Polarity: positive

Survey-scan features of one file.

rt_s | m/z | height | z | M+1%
535 | 115.963 | 1.9e1 | - | -
535 | 257.190 | 1.7e1 | - | -
536 | 111.984 | 1.9e1 | - | -
537 | 154.990 | 2.2e1 | - | -
537 | 130.965 | 4.7e1 | - | -
537 | 112.957 | 1.5e1 | - | -
538 | 130.969 | 5.0e1 | - | -
538 | 241.888 | 1.5e1 | - | -
538 | 100.508 | 2.2e1 | - | -
540 | 143.962 | 1.7e1 | - | -
540 | 111.518 | 1.6e1 | - | -
540 | 171.998 | 1.4e1 | - | -
541 | 113.964 | 6.0e1 | - | -
542 | 115.965 | 2.1e1 | - | -
542 | 297.242 | 1.9e1 | - | -
542 | 111.983 | 2.5e1 | - | -
543 | 169.979 | 1.7e1 | - | -
545 | 433.234 | 7.5e1 | - | -
545 | 489.111 | 2.7e1 | - | -
546 | 106.073 | 2.7e1 | - | -
547 | 102.091 | 1.7e1 | - | -
547 | 147.066 | 3.7e1 | - | -
547 | 489.101 | 2.9e1 | - | -
547 | 427.131 | 1.5e1 | - | -
548 | 488.261 | 4.9e1 | - | -
548 | 724.213 | 3.6e1 | - | -
548 | 106.076 | 3.3e1 | - | -
548 | 163.074 | 1.4e1 | - | -
548 | 471.248 | 3.0e1 | 1 | 40
548 | 129.053 | 2.9e1 | - | -
548 | 608.220 | 2.7e1 | - | -
548 | 797.300 | 2.3e1 | - | -
549 | 487.099 | 5.7e1 | - | -
549 | 119.045 | 1.8e1 | - | -
549 | 169.975 | 1.5e1 | - | -
549 | 127.038 | 1.8e1 | - | -
551 | 288.290 | 4.1e1 | - | -
551 | 419.221 | 3.4e1 | - | -
552 | 186.959 | 3.5e1 | - | -
552 | 391.280 | 2.0e1 | - | -
552 | 182.975 | 1.6e1 | - | -
552 | 130.009 | 1.7e1 | - | -
553 | 130.967 | 4.9e1 | - | -
554 | 111.982 | 1.9e1 | - | -
555 | 154.985 | 2.0e1 | - | -
555 | 115.967 | 2.6e1 | - | -
556 | 418.224 | 4.1e1 | - | -
556 | 277.178 | 5.6e1 | 1 | 24
556 | 100.509 | 2.5e1 | - | -
557 | 139.987 | 2.2e1 | - | -
558 | 110.015 | 2.5e1 | - | -
559 | 102.013 | 1.7e1 | - | -
560 | 100.506 | 2.1e1 | - | -
560 | 112.959 | 1.4e1 | - | -
560 | 241.887 | 1.4e1 | - | -
561 | 186.957 | 3.6e1 | - | -
561 | 111.520 | 1.9e1 | - | -
562 | 130.009 | 2.0e1 | - | -
562 | 154.993 | 1.8e1 | - | -
563 | 275.200 | 2.4e1 | - | -
563 | 169.978 | 1.6e1 | - | -
564 | 128.951 | 5.0e1 | - | -
564 | 115.964 | 2.0e1 | - | -
564 | 111.981 | 2.0e1 | - | -
564 | 111.518 | 1.6e1 | - | -
564 | 158.003 | 3.2e1 | - | -
565 | 141.960 | 5.1e1 | - | -
565 | 110.016 | 2.8e1 | - | -
565 | 139.986 | 2.4e1 | - | -
567 | 114.969 | 1.3e1 | - | -
568 | 158.000 | 3.0e1 | - | -
569 | 432.233 | 2.0e1 | - | -
569 | 184.985 | 1.7e1 | - | -
570 | 143.957 | 1.6e1 | - | -
570 | 186.956 | 5.3e1 | - | -
570 | 139.989 | 2.2e1 | - | -
570 | 114.973 | 1.3e1 | - | -
571 | 115.963 | 2.5e1 | - | -
571 | 186.954 | 3.7e1 | - | -
571 | 169.974 | 1.6e1 | - | -
574 | 115.968 | 2.4e1 | - | -
576 | 112.961 | 1.4e1 | - | -
577 | 156.971 | 1.4e1 | - | -
578 | 111.983 | 2.3e1 | - | -
578 | 143.959 | 1.8e1 | - | -
579 | 186.959 | 3.9e1 | - | -
580 | 113.967 | 5.2e1 | - | -
580 | 184.984 | 1.6e1 | - | -
580 | 130.966 | 4.7e1 | - | -
581 | 102.090 | 1.3e1 | - | -
585 | 110.017 | 3.6e1 | - | -
586 | 139.985 | 2.1e1 | - | -
586 | 141.960 | 5.5e1 | - | -
586 | 275.206 | 2.2e1 | - | -
586 | 1179.128 | 1.5e1 | - | -
587 | 100.507 | 2.2e1 | - | -
587 | 1179.653 | 1.5e1 | - | -
587 | 943.895 | 1.4e1 | - | -
588 | 1179.883 | 1.7e1 | - | -
588 | 169.975 | 1.7e1 | - | -
